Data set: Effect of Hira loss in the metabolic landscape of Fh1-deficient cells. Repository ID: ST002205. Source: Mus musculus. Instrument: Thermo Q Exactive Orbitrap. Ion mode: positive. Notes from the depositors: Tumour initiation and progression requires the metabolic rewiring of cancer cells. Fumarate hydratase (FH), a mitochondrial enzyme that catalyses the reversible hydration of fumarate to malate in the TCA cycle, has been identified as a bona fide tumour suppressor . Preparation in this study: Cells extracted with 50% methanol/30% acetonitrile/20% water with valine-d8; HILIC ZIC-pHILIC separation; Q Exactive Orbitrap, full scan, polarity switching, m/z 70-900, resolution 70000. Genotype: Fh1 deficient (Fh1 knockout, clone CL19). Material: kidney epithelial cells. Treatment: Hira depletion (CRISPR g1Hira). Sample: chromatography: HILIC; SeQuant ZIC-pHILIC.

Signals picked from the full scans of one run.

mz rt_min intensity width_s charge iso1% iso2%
254.140 3.59 5.2e5 7 - - -
212.112 3.59 4.3e5 24 - - -
227.139 3.59 3.7e5 38 - - -
236.073 3.59 3.6e5 24 - - -
98.984 3.59 3.4e5 13 - - -
88.112 3.59 3.3e5 14 - - -
344.227 3.59 3.0e5 7 - - -
405.171 3.59 2.9e5 9 - - -
101.060 3.59 2.9e5 13 - - -
402.140 3.59 2.6e5 3 - - -
237.114 3.61 3.5e5 7 - - -
550.708 3.61 2.2e5 14 - - -
461.138 3.61 2.0e5 9 - - -
222.170 3.61 2.0e5 9 - - -
414.259 3.63 4.7e5 22 - - -
190.050 3.65 2.3e5 21 - - -
149.117 3.65 2.0e5 26 - - -
202.108 3.66 2.0e5 16 - - -
79.021 3.68 1.8e6 6 - - -
315.158 3.70 1.4e6 19 1 15 -
202.217 3.70 1.0e6 16 1 11 -
332.185 3.70 4.0e5 27 - - -
486.280 3.70 3.5e5 21 1 17 -
262.165 3.72 1.4e6 15 1 16 -
158.081 3.72 5.2e5 21 - - -
118.090 3.72 3.0e5 6 - - -
392.287 3.72 2.7e5 16 - - -
151.087 3.72 2.1e5 14 - - -
436.341 3.72 2.0e5 6 - - -
98.984 3.74 4.2e5 33 - - -
374.062 3.74 3.9e5 19 - - -
323.174 3.74 3.3e5 21 - - -
268.140 3.74 2.9e5 7 - - -
229.118 3.74 2.1e5 22 - - -
137.046 3.76 2.0e6 9 1 7 -
148.097 3.76 1.5e6 12 - - -
228.097 3.76 1.1e6 15 - - -
144.102 3.76 8.1e5 14 - - -
212.078 3.76 3.6e5 39 - - -
284.196 3.76 3.5e5 19 - - -
228.195 3.76 2.5e5 17 - - -
206.140 3.76 2.1e5 14 - - -
170.117 3.76 2.0e5 14 - - -
212.109 3.80 6.9e5 35 - - -
275.258 3.80 2.5e5 17 - - -
87.100 3.84 1.2e6 6 - - -
76.076 3.84 6.6e5 12 - - -
439.185 3.84 3.9e5 10 - - -
225.123 3.84 2.2e5 15 - - -
318.154 3.84 2.1e5 26 - - -
88.076 3.86 1.6e6 21 - - -
112.051 3.86 1.3e6 13 - - -
150.058 3.86 8.0e5 7 - - -
161.092 3.86 6.2e5 15 - - -
231.133 3.86 4.8e5 8 - - -
146.081 3.86 4.2e5 10 - - -
180.102 3.86 3.3e5 23 - - -
205.143 3.86 3.3e5 28 - - -
212.117 3.86 2.7e5 13 - - -
172.097 3.86 2.6e5 31 - - -
318.170 3.86 2.5e5 13 - - -
165.102 3.86 2.4e5 26 - - -
186.113 3.86 2.4e5 7 - - -
205.037 3.86 2.3e5 6 - - -
146.027 3.86 2.2e5 22 - - -
172.110 3.86 2.1e5 3 - - -
122.096 3.86 2.1e5 15 - - -
224.092 3.86 2.1e5 8 - - -
117.091 3.86 2.0e5 5 - - -
129.102 3.88 1.9e6 9 - - -
81.045 3.88 1.1e6 152 - - -
212.127 3.88 2.2e5 7 - - -
444.270 3.90 3.8e5 16 - - -
98.983 3.90 3.8e5 9 - - -
519.291 3.90 2.6e5 14 - - -
147.076 3.90 2.3e5 19 - - -
132.141 3.90 2.3e5 14 - - -
200.173 3.90 2.2e5 36 - - -
506.223 3.90 2.1e5 13 - - -
782.567 3.90 2.0e5 10 - - -
460.099 3.92 8.8e5 43 - - -
522.378 3.92 2.9e5 7 - - -
461.264 3.92 2.1e5 8 - - -
132.093 3.94 6.2e5 10 - - -
419.184 3.94 2.2e5 13 - - -
506.205 3.96 6.5e5 18 - - -
262.143 3.96 5.0e5 32 - - -
164.092 3.96 3.7e5 12 - - -
733.555 3.96 3.5e5 17 - - -
87.093 3.96 2.4e5 12 - - -
406.189 3.96 2.3e5 17 - - -
438.178 3.97 4.9e5 19 - - -
385.101 3.97 2.2e5 9 - - -
241.079 3.99 1.8e6 15 1 11 -
171.076 3.99 1.5e6 21 - - -
133.099 3.99 1.4e6 15 - - -
350.191 3.99 7.5e5 15 1 13 -
422.184 3.99 7.4e5 22 - - -
505.221 3.99 6.2e5 14 - - -
193.095 3.99 4.2e5 10 - - -
